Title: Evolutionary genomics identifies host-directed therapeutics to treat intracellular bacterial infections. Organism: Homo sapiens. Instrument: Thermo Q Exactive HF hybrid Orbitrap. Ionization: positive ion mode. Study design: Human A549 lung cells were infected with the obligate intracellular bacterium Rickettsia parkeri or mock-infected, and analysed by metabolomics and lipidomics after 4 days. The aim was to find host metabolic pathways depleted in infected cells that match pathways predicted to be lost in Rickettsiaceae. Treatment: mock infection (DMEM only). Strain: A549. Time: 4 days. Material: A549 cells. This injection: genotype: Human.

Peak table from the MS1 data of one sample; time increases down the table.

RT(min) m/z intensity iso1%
3.33 449.067 2.5e5 -
3.34 64.016 2.3e5 -
3.35 214.101 3.5e5 -
3.38 101.107 7.3e5 -
3.38 220.105 4.7e5 -
3.39 184.097 3.7e5 -
3.40 247.075 1.7e6 12
3.40 83.060 1.6e6 -
3.41 148.043 4.8e5 -
3.44 318.135 6.4e5 16
3.46 231.170 9.8e5 -
3.46 301.293 2.7e5 -
3.46 220.130 2.3e5 -
3.46 140.053 4.8e5 -
3.46 100.039 2.4e5 -
3.48 93.074 7.5e5 -
3.49 120.081 7.5e5 11
3.49 282.119 4.0e5 -
3.49 214.100 2.7e5 -
3.50 300.289 1.3e6 -
3.50 537.535 3.3e5 -
3.50 680.480 3.0e5 57
3.50 206.102 2.4e5 -
3.53 214.080 3.9e5 -
3.53 214.077 3.8e5 -
3.55 88.112 8.7e5 -
3.55 169.977 3.5e5 -
3.55 302.305 2.3e5 -
3.57 100.076 2.6e6 -
3.57 60.045 1.1e6 -
3.60 118.123 2.0e6 -
3.60 83.060 1.6e6 -
3.62 196.180 2.7e5 -
3.62 153.139 2.4e5 -
3.62 136.062 1.8e6 -
3.62 338.341 1.1e6 21
3.62 116.071 1.0e6 -
3.62 250.128 7.8e5 -
3.62 204.086 4.2e5 -
3.62 226.180 2.4e5 -
3.62 174.953 2.3e5 -
3.63 170.081 2.4e6 -
3.64 60.045 9.0e5 -
3.64 214.080 2.5e5 -
3.65 214.102 2.8e5 -
3.66 196.178 2.9e5 -
3.67 100.076 2.5e6 -
3.67 72.081 6.2e5 -
3.68 83.060 1.4e6 -
3.68 208.154 2.8e5 -
3.68 565.566 2.4e5 -
3.68 263.142 2.3e5 25
3.69 196.161 2.6e5 -
3.69 116.071 1.0e6 -
3.69 162.076 7.9e5 -
3.69 328.004 2.9e5 -
3.70 88.076 6.9e5 -
3.72 88.076 7.5e5 -
3.73 219.080 1.5e6 -
3.73 61.040 1.1e6 -
3.73 114.091 8.7e5 -
3.73 215.048 7.0e5 -
3.73 169.061 3.0e5 -
3.73 405.005 2.7e5 -
3.73 83.060 1.4e6 -
3.74 257.006 3.0e5 -
3.75 234.062 2.5e6 10
3.75 86.096 2.0e6 8
3.75 235.055 1.5e6 -
3.75 116.071 9.7e5 -
3.76 144.065 5.5e5 -
3.77 363.981 3.0e5 -
3.78 154.990 5.5e5 -
3.79 100.076 2.6e6 -
3.79 83.060 1.4e6 -
3.79 255.006 1.4e6 11
3.79 213.979 6.1e5 -
3.79 123.092 4.3e5 -
3.80 80.049 1.5e6 -
3.80 158.081 7.8e5 -
3.80 214.100 3.2e5 -
3.82 204.098 3.9e5 -
3.83 116.071 9.0e5 -
3.84 214.101 3.0e5 -
3.84 130.032 2.8e5 -
3.84 196.179 2.7e5 -
3.87 136.076 3.5e5 -
3.89 130.086 6.5e5 -
3.90 179.070 2.3e5 -
3.91 100.076 2.4e6 -
3.91 214.102 3.7e5 -
3.93 100.076 2.5e6 -
3.94 116.071 9.6e5 -
3.94 88.076 7.2e5 7
3.94 232.210 2.4e5 -
3.97 130.159 1.1e6 -
3.98 83.060 1.5e6 -
3.98 237.123 3.8e5 18
4.00 214.101 3.1e5 -
4.00 214.099 2.9e5 -
4.01 61.040 1.1e6 -
4.02 100.076 2.5e6 -
4.02 114.091 9.0e5 -
4.02 402.212 8.1e5 22
4.02 88.076 7.2e5 -
4.02 211.133 5.9e5 -
4.05 70.065 4.4e5 -
4.05 226.216 2.6e5 -
4.05 100.076 2.4e6 -
4.05 162.058 1.4e6 -
4.05 83.060 1.3e6 -
4.05 206.067 5.5e5 -
4.05 196.180 2.7e5 -
4.05 187.122 2.3e5 -
4.06 228.196 4.8e5 -
4.08 207.060 2.8e5 -
4.09 64.016 2.7e5 -
4.12 216.094 2.5e5 -
4.14 218.158 6.3e5 -
4.16 72.081 5.5e5 -
4.16 80.049 1.4e6 -
4.17 100.076 2.5e6 -
4.17 198.087 7.9e5 -
4.18 114.091 9.0e5 -
4.18 122.096 6.2e5 11
4.19 88.076 7.7e5 -
4.20 83.060 1.6e6 -
4.20 188.092 3.3e5 -
4.21 242.118 2.5e5 -
4.21 100.076 2.4e6 -
4.24 214.101 3.2e5 -
4.26 83.060 1.2e6 -
4.28 60.045 1.0e6 -
4.28 137.046 4.9e5 7
4.28 60.064 3.3e5 -
4.29 196.161 3.2e5 -
4.30 283.103 2.9e5 -
4.31 83.060 1.6e6 -
4.31 316.186 3.3e5 -
4.33 214.101 2.5e5 -
4.33 77.039 2.3e5 -
4.35 130.159 1.2e6 -
4.36 100.076 2.5e6 -
4.36 196.097 5.4e5 -
4.36 331.205 3.1e5 -
4.36 196.159 2.8e5 -
4.36 291.118 2.6e5 -
4.37 216.906 6.2e5 -
4.37 214.101 3.3e5 -
4.39 218.903 6.0e5 -
4.39 259.930 2.8e5 -
4.39 178.080 2.6e5 -
4.40 74.085 4.1e5 -
4.40 257.932 2.6e5 -
4.41 100.076 2.4e6 -
4.41 83.060 1.7e6 -
4.41 152.071 6.8e5 -
4.42 214.101 2.8e5 -
4.42 196.180 2.5e5 -
4.44 235.111 5.3e5 -
4.44 114.091 8.3e5 -
4.45 100.076 2.4e6 -
4.46 141.066 2.7e5 -
4.46 77.039 2.4e5 -
4.46 786.600 6.3e5 -
4.46 104.107 3.3e5 -
4.46 202.122 2.4e5 -
4.47 137.065 2.7e5 -
4.49 97.076 5.6e5 -
4.49 788.615 3.6e5 -
4.49 74.108 3.4e5 -
4.49 744.590 2.6e5 -
4.50 214.085 6.7e5 -
4.50 759.572 4.6e5 -
4.50 214.080 4.0e5 -
4.50 196.159 2.7e5 -
4.51 74.084 4.1e5 -
4.51 77.039 2.6e5 -
4.52 758.569 1.1e6 -
4.52 201.123 2.2e5 -
4.53 100.076 2.4e6 -
4.53 74.108 4.3e5 -
4.53 74.085 3.8e5 -
4.53 83.060 1.6e6 -
4.53 746.605 6.3e5 46
4.53 196.180 2.5e5 -
4.54 718.574 9.2e5 48
4.54 720.588 5.0e5 40
4.54 730.537 3.6e5 71
4.54 355.063 3.3e5 26
4.54 787.603 3.0e5 -
4.56 61.040 9.6e5 -
4.57 214.102 2.7e5 -
4.58 100.076 2.3e6 -
4.59 704.525 4.2e5 33
4.59 234.062 2.6e5 -
4.60 61.040 1.0e6 -
4.61 83.060 1.7e6 -
4.61 148.043 6.9e5 -
4.61 224.012 3.8e5 -
4.61 333.148 3.7e5 -
4.61 692.558 2.2e5 43
4.61 217.154 2.1e6 10
4.61 132.102 1.5e6 -
4.61 706.538 1.1e6 40
4.61 343.295 6.9e5 25
4.62 247.165 3.6e5 -
4.62 383.149 2.7e5 -
4.63 77.039 2.4e5 -
4.64 221.095 1.8e6 -
4.65 132.102 1.6e6 7
4.65 172.956 3.8e5 -
4.66 300.289 3.2e5 30
4.67 229.155 2.9e5 -
4.68 130.159 1.1e6 -
4.69 192.159 1.2e6 12
4.69 302.207 6.8e5 21
4.69 132.065 2.8e5 -
4.70 77.039 2.3e5 -
4.72 274.274 4.1e5 21
4.72 141.959 2.0e6 -
4.72 80.049 9.3e5 -
4.72 214.077 4.2e5 -
4.72 272.100 2.3e5 -
4.73 114.091 1.1e6 -
4.74 60.058 2.4e5 -
4.74 83.085 2.9e5 -
4.74 232.210 2.3e5 -
4.75 134.081 1.3e6 -
4.75 399.260 2.8e5 -
4.76 273.084 2.6e6 -
4.76 236.150 1.8e6 14
4.76 214.080 3.9e5 -
4.76 294.100 2.3e5 -
4.76 60.045 1.3e6 -
4.76 97.076 9.6e5 -
4.76 316.223 5.4e5 -
4.76 277.997 4.3e5 -
4.76 199.181 2.8e5 -
4.77 236.970 5.8e5 -
4.77 196.180 2.4e5 -
4.77 139.123 2.4e5 -
4.78 182.104 1.9e6 8
4.78 135.101 4.2e5 -
4.78 77.039 2.8e5 -
4.78 100.076 2.4e6 -
4.78 339.177 9.8e5 -
4.78 116.143 6.5e5 -
4.78 166.086 5.0e5 -
4.79 175.002 6.4e5 -
4.79 137.016 4.0e5 -
4.79 137.035 3.9e5 -
4.80 137.038 5.1e5 -
4.80 137.056 4.1e5 -
4.82 100.076 2.5e6 -
4.83 77.039 2.6e5 -
4.83 114.060 2.4e5 -
4.85 221.095 5.7e5 -
4.85 204.052 2.6e5 -
4.85 84.081 1.1e6 -
4.85 60.081 3.7e5 -
4.86 214.102 3.6e5 -
4.86 268.082 3.0e5 -
4.87 318.300 9.4e5 -
4.87 200.103 5.7e5 -
4.87 118.082 3.4e5 -
4.87 78.173 3.0e5 -
4.87 705.581 1.2e6 -
4.87 251.108 3.1e5 -
4.87 210.135 3.0e5 -
4.88 230.144 1.0e6 14
4.88 115.063 4.9e5 -
4.89 300.192 2.0e6 19
4.89 60.081 5.8e5 -
4.89 172.119 2.9e5 -
4.89 227.125 7.3e5 -
4.89 60.064 7.0e5 -
4.89 74.060 2.9e5 -
4.89 113.034 2.8e5 -
4.89 706.584 2.7e5 -
4.90 253.123 1.8e6 12
4.90 233.163 3.8e5 -
4.90 434.339 2.7e5 -
4.91 80.049 9.1e5 -
4.91 701.559 8.9e5 45
4.91 260.185 7.0e5 -
4.91 270.119 5.4e5 -
4.91 119.035 3.4e5 -
4.91 110.035 2.8e5 -
4.91 175.138 2.5e5 -
4.92 216.113 3.0e5 -
4.92 99.092 2.9e5 -
4.92 210.058 3.2e5 -
4.92 268.126 2.5e5 -
4.93 84.081 1.7e6 -
4.93 214.077 4.9e5 -
4.93 77.039 3.7e5 -
4.94 114.091 8.4e5 -
4.94 125.107 4.4e5 -
4.94 117.088 3.1e5 -
4.94 183.076 3.0e5 -
4.94 274.087 2.6e5 -
4.95 247.165 1.7e6 11
4.95 325.162 1.7e6 19
4.95 60.045 1.4e6 -
4.95 433.244 9.5e5 27
4.95 676.546 5.7e5 25
4.95 689.559 5.1e5 52
4.95 196.180 2.5e5 -
4.96 138.043 2.3e6 6
4.96 295.066 8.9e5 -
4.96 72.081 8.7e5 -
4.96 240.109 8.0e5 -
4.96 383.203 3.3e5 -
4.97 268.117 6.4e5 -
4.97 302.171 6.0e5 17
4.97 288.191 5.6e5 -
4.97 458.062 5.2e5 -
4.97 195.099 3.8e5 -
4.98 137.041 1.1e6 -
4.98 212.074 3.3e5 -
5.00 269.101 1.4e6 -
5.00 67.025 1.4e6 -
5.00 675.543 1.3e6 -
5.00 67.026 9.2e5 -
5.00 267.134 5.3e5 -
5.00 363.049 4.4e5 -
5.00 316.284 3.7e5 -
5.00 77.039 3.0e5 -
5.00 168.096 2.9e5 -
5.00 314.207 1.5e6 14
5.00 214.085 7.9e5 -
5.00 368.028 6.9e5 -
5.00 125.107 5.4e5 -
5.00 508.376 3.5e5 32
5.00 137.017 2.7e5 -
5.01 216.095 3.3e5 -
5.03 103.131 4.8e5 -
5.03 258.170 4.0e5 -
5.03 215.175 2.5e5 -
5.04 480.344 1.2e6 27
5.04 88.112 1.1e6 -
5.04 343.295 6.0e5 -
5.04 73.076 3.1e5 -
5.04 506.360 2.4e5 -
5.05 110.020 8.2e5 -
5.05 114.128 4.9e5 -
5.05 60.057 2.6e5 -
5.06 114.066 2.1e6 -
5.07 77.039 2.8e5 -
5.07 89.042 2.3e5 -
5.07 60.045 1.4e6 -
5.07 181.988 8.1e5 -
5.07 118.086 8.0e5 -
5.07 187.108 7.1e5 -
5.07 112.050 7.1e5 -
5.07 214.101 3.6e5 -
5.07 312.111 3.2e5 -
5.07 70.065 2.5e5 -
5.07 319.132 2.3e5 -
5.08 83.060 2.5e6 -
5.08 80.049 8.7e5 -
5.08 204.098 4.3e5 -
5.09 265.121 1.3e6 -
5.09 199.188 9.3e5 -
5.09 192.138 3.7e5 -
5.09 60.058 2.5e5 -
5.09 466.329 4.1e5 -
5.09 95.085 3.4e5 -
5.09 140.962 2.6e5 -
5.09 224.996 2.6e5 -
5.11 98.512 5.3e5 -
5.11 103.808 4.9e5 -
5.11 149.023 3.1e5 -
5.12 103.809 1.5e6 -
5.12 288.191 8.5e5 -
5.12 233.149 2.8e5 -
5.13 233.112 3.9e5 -
5.14 158.027 2.6e6 -
5.14 195.157 4.2e5 -
5.15 172.956 6.8e5 -
5.15 217.089 4.2e5 -
5.15 148.114 8.7e5 -
5.15 77.039 4.2e5 -
5.16 88.022 5.7e5 -
5.16 215.087 5.1e5 -
5.17 60.081 1.3e6 -
5.17 114.167 7.3e5 -
5.18 103.809 2.3e6 -
5.18 104.406 2.3e6 -
5.18 107.126 2.2e6 -
5.18 258.108 6.5e5 -
5.18 190.089 5.3e5 -
5.19 183.989 6.1e5 -
5.19 97.969 5.6e5 -
5.19 243.183 5.6e5 -
5.19 466.329 4.6e5 -
5.21 92.037 6.8e5 -
5.21 314.207 3.5e5 -
5.22 329.005 5.5e5 -
